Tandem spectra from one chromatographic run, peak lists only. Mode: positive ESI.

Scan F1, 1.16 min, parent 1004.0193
m/z 104.910 / 27; 247.934 / 41; 428.933 / 46; 503.843 / 40; 515.019 / 24; 553.780 / 24; 618.907 / 19; 630.953 / 22; 654.792 / 24; 660.231 / 5; 688.326 / 5; 706.126 / 26; 761.907 / 37; 781.027 / 46; 812.675 / 47; 922.018 / 24; 934.963 / 35; 939.759 / 23; 940.185 / 24; 944.000 / 100; 944.995 / 26; 954.539 / 25; 978.195 / 26

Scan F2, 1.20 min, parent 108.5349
m/z 87.001 / 58; 87.014 / 15; 98.017 / 100

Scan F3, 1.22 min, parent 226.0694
m/z 111.047 / 26; 112.989 / 19; 129.063 / 42; 141.001 / 36; 149.058 / 51; 149.087 / 42; 150.091 / 35; 163.117 / 29; 166.119 / 35; 183.010 / 44; 197.080 / 46; 209.151 / 46; 226.070 / 100

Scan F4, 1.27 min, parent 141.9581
m/z 97.064 / 100; 98.954 / 38; 102.125 / 5; 111.041 / 63; 116.938 / 35; 125.094 / 55; 125.990 / 31; 126.097 / 38; 127.012 / 5; 128.943 / 5

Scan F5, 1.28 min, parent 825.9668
m/z 236.963 / 22; 246.915 / 22; 263.896 / 18; 309.975 / 30; 335.901 / 27; 337.898 / 28; 342.911 / 26; 429.902 / 20; 444.847 / 19; 448.035 / 15; 452.794 / 16; 479.091 / 20; 481.984 / 25; 561.945 / 15; 581.921 / 22; 583.937 / 22; 638.922 / 23; 681.065 / 20; 682.835 / 13; 687.180 / 21; 693.960 / 20; 708.224 / 16; 708.907 / 15; 716.879 / 22; 772.064 / 22; 809.069 / 24; 822.020 / 17; 825.963 / 100

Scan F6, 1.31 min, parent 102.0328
m/z 78.905 / 5; 79.018 / 36; 88.022 / 100; 94.870 / 10; 97.030 / 52; 100.033 / 52

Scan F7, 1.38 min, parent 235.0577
m/z 101.059 / 41; 111.041 / 42; 120.081 / 59; 142.855 / 37; 146.044 / 43; 147.818 / 12; 166.085 / 40; 177.041 / 5; 190.085 / 42; 198.044 / 32; 218.108 / 34; 219.122 / 38; 220.053 / 27; 235.058 / 100

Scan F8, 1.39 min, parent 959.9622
m/z 212.893 / 5; 291.095 / 12; 416.294 / 5; 416.817 / 26; 503.093 / 38; 547.180 / 5; 565.093 / 28; 577.943 / 26; 601.948 / 39; 604.296 / 33; 605.915 / 50; 629.745 / 17; 629.830 / 23; 634.628 / 38; 672.011 / 27; 682.020 / 26; 733.210 / 40; 837.887 / 23; 841.897 / 21; 879.989 / 31; 881.883 / 55; 893.236 / 26; 893.343 / 36; 915.012 / 33; 920.335 / 16; 921.614 / 19; 957.989 / 54; 959.953 / 100

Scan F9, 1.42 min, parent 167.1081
m/z 84.956 / 99; 120.978 / 68; 126.101 / 62; 139.036 / 43; 141.060 / 33; 149.962 / 90; 151.096 / 100; 155.911 / 9

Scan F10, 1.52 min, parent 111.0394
m/z 87.001 / 23; 97.891 / 6; 99.012 / 100; 107.026 / 34; 108.020 / 40

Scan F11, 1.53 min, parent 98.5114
m/z 80.979 / 65; 90.527 / 100; 96.012 / 81

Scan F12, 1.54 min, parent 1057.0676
m/z 114.102 / 31; 132.111 / 29; 136.079 / 56; 351.109 / 7; 365.141 / 23; 496.760 / 16; 587.844 / 22; 627.836 / 28; 643.004 / 3; 690.049 / 24; 737.280 / 18; 762.757 / 12; 777.986 / 13; 806.216 / 16; 829.988 / 13; 851.806 / 26; 854.088 / 20; 884.831 / 11; 906.079 / 13; 943.979 / 100; 943.991 / 36; 945.003 / 24; 948.885 / 7; 949.136 / 18; 950.147 / 21; 1027.585 / 15

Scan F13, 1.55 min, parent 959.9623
m/z 125.032 / 32; 140.067 / 45; 229.913 / 37; 278.960 / 46; 407.944 / 43; 489.929 / 33; 565.938 / 27; 639.073 / 27; 657.930 / 33; 687.930 / 30; 696.675 / 47; 699.727 / 27; 706.897 / 32; 707.732 / 37; 725.511 / 36; 729.667 / 51; 754.866 / 30; 763.043 / 46; 763.559 / 29; 782.817 / 28; 786.180 / 30; 790.858 / 35; 807.464 / 30; 825.963 / 74; 879.859 / 50; 905.104 / 29; 957.972 / 29; 959.961 / 100

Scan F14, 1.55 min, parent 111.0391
m/z 94.031 / 9; 98.512 / 100; 99.508 / 47; 99.530 / 28; 100.176 / 15; 101.213 / 11

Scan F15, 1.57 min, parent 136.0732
m/z 102.965 / 37; 116.973 / 24; 126.041 / 38; 136.075 / 100

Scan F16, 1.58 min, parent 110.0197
m/z 87.003 / 98; 90.950 / 89; 95.944 / 28; 97.008 / 100; 108.038 / 26; 110.021 / 30

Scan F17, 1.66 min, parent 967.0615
m/z 183.098 / 45; 229.929 / 78; 287.103 / 39; 312.342 / 41; 331.974 / 38; 353.965 / 28; 369.121 / 43; 371.401 / 41; 518.969 / 21; 545.103 / 25; 677.963 / 30; 696.240 / 26; 738.970 / 35; 741.122 / 23; 744.899 / 34; 769.966 / 35; 789.975 / 28; 804.664 / 29; 808.984 / 38; 809.747 / 27; 827.876 / 32; 863.636 / 37; 922.001 / 100; 922.126 / 43; 923.001 / 62; 923.062 / 20; 924.019 / 29; 939.679 / 50

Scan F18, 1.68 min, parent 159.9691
m/z 92.938 / 58; 97.065 / 44; 105.962 / 31; 125.990 / 47; 141.962 / 60; 143.993 / 47; 159.966 / 100

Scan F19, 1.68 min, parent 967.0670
m/z 136.066 / 14; 321.924 / 18; 329.967 / 31; 372.831 / 43; 426.893 / 31; 440.004 / 42; 446.861 / 20; 453.940 / 16; 517.069 / 21; 561.761 / 20; 569.847 / 27; 570.744 / 16; 672.877 / 42; 677.978 / 31; 727.767 / 24; 762.010 / 31; 763.224 / 33; 789.974 / 22; 829.604 / 38; 847.825 / 24; 892.891 / 21; 904.871 / 31; 922.001 / 100; 923.022 / 50; 924.035 / 36; 927.319 / 18; 949.981 / 29; 958.215 / 29

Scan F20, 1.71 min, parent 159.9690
m/z 81.070 / 39; 88.934 / 47; 97.967 / 47; 105.902 / 32; 125.056 / 48; 125.981 / 56; 131.974 / 38; 141.089 / 49; 141.977 / 45; 143.993 / 49; 148.975 / 59; 159.968 / 100

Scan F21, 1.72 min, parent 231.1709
m/z 88.035 / 15; 125.097 / 13; 132.027 / 26; 139.076 / 21; 141.048 / 19; 150.933 / 16; 171.165 / 24; 184.114 / 20; 196.910 / 7; 203.168 / 8; 210.060 / 22; 213.044 / 14; 213.079 / 17; 213.140 / 15; 213.166 / 16; 229.130 / 11; 231.170 / 100

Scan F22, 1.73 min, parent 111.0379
m/z 87.006 / 100; 99.015 / 48; 102.035 / 39

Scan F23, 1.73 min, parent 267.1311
m/z 103.132 / 4; 112.970 / 40; 135.032 / 21; 164.032 / 4; 206.086 / 37; 209.079 / 21; 213.026 / 24; 221.098 / 23; 231.159 / 24; 249.169 / 24; 251.178 / 12; 267.130 / 100

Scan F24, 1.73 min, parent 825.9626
m/z 232.925 / 26; 265.919 / 43; 337.905 / 28; 338.866 / 34; 411.392 / 23; 431.940 / 40; 450.939 / 30; 469.917 / 23; 487.209 / 20; 531.929 / 34; 581.936 / 22; 583.942 / 24; 597.732 / 21; 601.953 / 28; 652.952 / 22; 688.123 / 40; 693.952 / 56; 706.733 / 33; 710.289 / 23; 713.604 / 14; 726.974 / 40; 729.801 / 22; 737.139 / 26; 762.088 / 21; 796.845 / 22; 822.018 / 30; 823.039 / 26; 825.964 / 100

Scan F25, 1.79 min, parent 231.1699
m/z 84.109 / 46; 116.072 / 37; 131.977 / 43; 170.119 / 33; 188.125 / 44; 190.969 / 39; 212.116 / 41; 213.119 / 42; 213.166 / 29; 213.198 / 28; 213.918 / 33; 222.027 / 53; 231.169 / 100

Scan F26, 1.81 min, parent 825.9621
m/z 186.029 / 24; 207.976 / 18; 234.962 / 17; 250.904 / 15; 251.087 / 20; 336.941 / 15; 337.894 / 16; 339.895 / 15; 341.043 / 24; 349.298 / 26; 365.966 / 23; 374.038 / 16; 380.908 / 23; 415.025 / 22; 429.897 / 18; 447.816 / 17; 468.993 / 20; 493.151 / 18; 529.127 / 16; 550.874 / 21; 577.995 / 18; 634.839 / 23; 707.785 / 16; 717.087 / 24; 744.118 / 17; 778.940 / 18; 805.911 / 19; 825.960 / 100

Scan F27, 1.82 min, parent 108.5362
m/z 87.003 / 28; 93.197 / 20; 96.006 / 22; 97.512 / 5; 98.512 / 100

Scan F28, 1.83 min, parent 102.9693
m/z 79.016 / 97; 97.026 / 100

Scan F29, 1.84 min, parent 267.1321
m/z 101.059 / 52; 109.103 / 58; 179.001 / 35; 187.096 / 59; 195.795 / 40; 203.227 / 13; 206.020 / 34; 211.113 / 55; 216.166 / 6; 221.124 / 35; 224.159 / 40; 234.812 / 6; 251.191 / 35; 265.144 / 56; 267.131 / 100

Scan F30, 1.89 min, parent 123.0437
m/z 82.953 / 49; 88.024 / 57; 91.025 / 28; 101.129 / 31; 105.001 / 59; 108.860 / 16; 109.041 / 62; 109.076 / 20; 111.043 / 100

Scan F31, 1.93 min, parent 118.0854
m/z 117.093 / 41; 117.147 / 24; 117.970 / 51; 118.085 / 100

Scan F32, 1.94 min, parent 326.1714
m/z 110.073 / 43; 159.060 / 13; 163.030 / 57; 173.074 / 58; 193.142 / 28; 232.922 / 46; 249.263 / 49; 251.128 / 43; 252.127 / 47; 265.067 / 14; 278.184 / 42; 280.899 / 50; 282.177 / 41; 283.049 / 46; 285.902 / 40; 308.898 / 50; 309.146 / 50; 326.167 / 100

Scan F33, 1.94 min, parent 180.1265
m/z 95.046 / 42; 105.037 / 50; 111.924 / 4; 114.967 / 23; 139.079 / 47; 139.987 / 31; 143.967 / 35; 144.107 / 35; 145.086 / 100; 147.070 / 40; 153.048 / 27; 161.029 / 46; 162.014 / 54; 163.043 / 37; 163.938 / 33; 175.987 / 33

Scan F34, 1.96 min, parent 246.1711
m/z 85.024 / 68; 99.043 / 100; 135.994 / 10; 144.079 / 63; 146.061 / 75; 156.075 / 76; 185.119 / 81; 187.090 / 71; 188.068 / 80; 229.106 / 81; 230.094 / 27

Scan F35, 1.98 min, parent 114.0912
m/z 111.001 / 43; 114.090 / 100

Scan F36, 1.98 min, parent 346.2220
m/z 102.091 / 90; 103.092 / 36; 125.139 / 29; 139.036 / 32; 150.123 / 29; 166.134 / 29; 195.103 / 18; 205.017 / 20; 205.225 / 3; 251.030 / 23; 254.009 / 24; 267.165 / 27; 277.058 / 30; 283.193 / 24; 291.092 / 22; 298.759 / 10; 311.187 / 20; 329.235 / 23; 329.271 / 23; 346.221 / 100

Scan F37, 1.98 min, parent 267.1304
m/z 141.128 / 38; 168.087 / 19; 171.962 / 39; 173.153 / 52; 199.091 / 22; 202.053 / 29; 207.097 / 40; 221.068 / 42; 225.106 / 31; 239.856 / 4; 249.122 / 47; 249.885 / 14; 251.024 / 29; 251.200 / 29; 267.132 / 100

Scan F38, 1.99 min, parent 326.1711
m/z 83.060 / 37; 99.993 / 49; 110.077 / 60; 150.030 / 29; 156.080 / 45; 156.202 / 13; 163.089 / 40; 164.080 / 40; 165.108 / 47; 175.118 / 52; 179.067 / 31; 179.099 / 11; 182.940 / 66; 183.082 / 47; 196.087 / 41; 209.096 / 27; 210.074 / 27; 235.157 / 22; 237.927 / 5; 249.178 / 31; 255.075 / 34; 265.070 / 37; 282.885 / 33; 300.022 / 29; 326.172 / 100

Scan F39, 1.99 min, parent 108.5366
m/z 77.994 / 100; 95.856 / 83

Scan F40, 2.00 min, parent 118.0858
m/z 116.973 / 17; 117.953 / 9; 117.968 / 20; 118.087 / 100

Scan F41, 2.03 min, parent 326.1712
m/z 86.061 / 66; 95.059 / 43; 96.065 / 35; 99.047 / 35; 110.083 / 42; 119.009 / 5; 122.016 / 49; 156.075 / 35; 168.072 / 49; 180.037 / 43; 183.109 / 34; 185.119 / 52; 209.079 / 35; 216.979 / 29; 233.073 / 36; 236.130 / 46; 258.106 / 5; 264.171 / 46; 267.275 / 40; 281.146 / 24; 282.177 / 39; 285.274 / 100; 301.073 / 16; 304.997 / 26; 306.899 / 30; 326.175 / 87

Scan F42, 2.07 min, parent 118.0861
m/z 116.964 / 4; 117.981 / 11; 118.024 / 18; 118.065 / 9; 118.086 / 100; 118.160 / 3

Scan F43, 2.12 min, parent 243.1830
m/z 86.095 / 12; 98.082 / 15; 102.093 / 38; 112.854 / 13; 121.043 / 9; 123.114 / 19; 124.100 / 3; 125.103 / 7; 132.098 / 12; 149.133 / 8; 156.113 / 13; 183.099 / 10; 184.095 / 10; 184.174 / 13; 187.042 / 13; 221.920 / 6; 225.079 / 10; 225.151 / 15; 227.157 / 11; 243.187 / 100

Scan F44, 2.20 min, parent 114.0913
m/z 96.082 / 24; 114.092 / 100

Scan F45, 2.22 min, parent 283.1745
m/z 89.058 / 34; 99.041 / 34; 107.094 / 52; 121.037 / 33; 133.085 / 90; 139.075 / 35; 161.051 / 11; 167.137 / 23; 170.062 / 27; 177.115 / 44; 179.110 / 30; 196.121 / 23; 203.103 / 25; 209.107 / 21; 218.801 / 47; 221.142 / 28; 223.092 / 37; 239.155 / 27; 240.087 / 24; 254.995 / 30; 257.069 / 24; 264.106 / 19; 264.242 / 27; 267.142 / 26; 275.924 / 30; 283.172 / 100

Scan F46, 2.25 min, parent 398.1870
m/z 114.095 / 39; 120.085 / 39; 130.045 / 57; 140.067 / 52; 152.117 / 61; 167.071 / 100; 167.096 / 58; 168.073 / 99; 196.010 / 46; 200.086 / 41; 211.070 / 42; 270.133 / 46; 274.167 / 45; 280.157 / 41; 294.183 / 52; 299.086 / 45; 301.108 / 47; 317.198 / 47; 328.193 / 43; 333.139 / 47; 333.872 / 54; 334.133 / 38; 337.171 / 61; 352.146 / 52; 353.214 / 47; 361.141 / 42; 379.172 / 39; 398.192 / 57

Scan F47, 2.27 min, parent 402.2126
m/z 145.054 / 34; 164.080 / 43; 165.090 / 36; 167.073 / 37; 176.071 / 49; 177.054 / 33; 184.074 / 55; 202.107 / 40; 207.062 / 45; 210.020 / 34; 223.065 / 52; 251.181 / 32; 255.005 / 45; 268.160 / 28; 278.197 / 36; 280.150 / 34; 327.074 / 26; 330.058 / 32; 333.955 / 28; 343.106 / 40; 358.080 / 33; 363.214 / 36; 372.183 / 34; 376.992 / 38; 381.204 / 29; 400.204 / 32; 400.232 / 31; 402.212 / 100

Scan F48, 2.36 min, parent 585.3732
m/z 104.093 / 35; 149.070 / 34; 180.072 / 27; 188.112 / 37; 197.141 / 29; 207.089 / 33; 255.021 / 27; 256.865 / 30; 273.098 / 35; 284.189 / 36; 293.100 / 40; 296.106 / 29; 299.155 / 37; 303.008 / 29; 308.158 / 39; 309.143 / 27; 321.825 / 35; 326.165 / 34; 381.180 / 34; 385.044 / 27; 402.215 / 38; 403.141 / 46; 437.141 / 43; 539.060 / 34; 554.136 / 28; 577.279 / 48; 577.714 / 45; 585.367 / 100

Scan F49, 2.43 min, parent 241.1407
m/z 95.049 / 32; 111.078 / 31; 123.064 / 21; 123.130 / 32; 132.103 / 46; 137.140 / 21; 140.145 / 20; 167.073 / 26; 177.014 / 20; 183.139 / 25; 189.124 / 21; 193.082 / 19; 197.134 / 54; 199.937 / 25; 203.024 / 21; 206.160 / 18; 207.138 / 24; 221.056 / 6; 223.148 / 26; 224.099 / 22; 225.154 / 26; 236.103 / 25; 241.140 / 100

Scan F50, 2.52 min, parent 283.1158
m/z 99.120 / 14; 105.071 / 12; 107.962 / 12; 144.956 / 12; 156.105 / 11; 167.109 / 18; 168.144 / 22; 171.120 / 17; 175.073 / 15; 181.159 / 15; 187.112 / 13; 197.124 / 14; 199.103 / 14; 206.080 / 11; 209.116 / 14; 217.073 / 13; 239.130 / 12; 241.002 / 16; 247.246 / 15; 255.094 / 14; 257.250 / 17; 261.075 / 19; 264.129 / 14; 265.143 / 14; 266.103 / 15; 267.158 / 12; 281.129 / 14; 283.116 / 100

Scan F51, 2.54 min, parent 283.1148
m/z 122.104 / 15; 152.115 / 8; 158.113 / 17; 168.144 / 20; 185.133 / 15; 193.073 / 23; 194.124 / 16; 195.181 / 9; 205.897 / 19; 206.049 / 14; 215.135 / 23; 222.988 / 6; 239.106 / 23; 249.081 / 16; 250.158 / 31; 260.074 / 13; 264.132 / 11; 265.140 / 53; 266.055 / 13; 267.176 / 18; 277.041 / 18; 281.133 / 15; 283.117 / 100

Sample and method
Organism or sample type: Homo sapiens
Mass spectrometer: maXis
Study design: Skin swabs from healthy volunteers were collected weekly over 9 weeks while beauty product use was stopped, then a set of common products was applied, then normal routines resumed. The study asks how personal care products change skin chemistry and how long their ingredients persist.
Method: C18 positive ESI, maXis Q-TOF
Time: week 9
Treatment: personal products resumed
Clinical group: healthy
Material: skin swab, Arm
Study: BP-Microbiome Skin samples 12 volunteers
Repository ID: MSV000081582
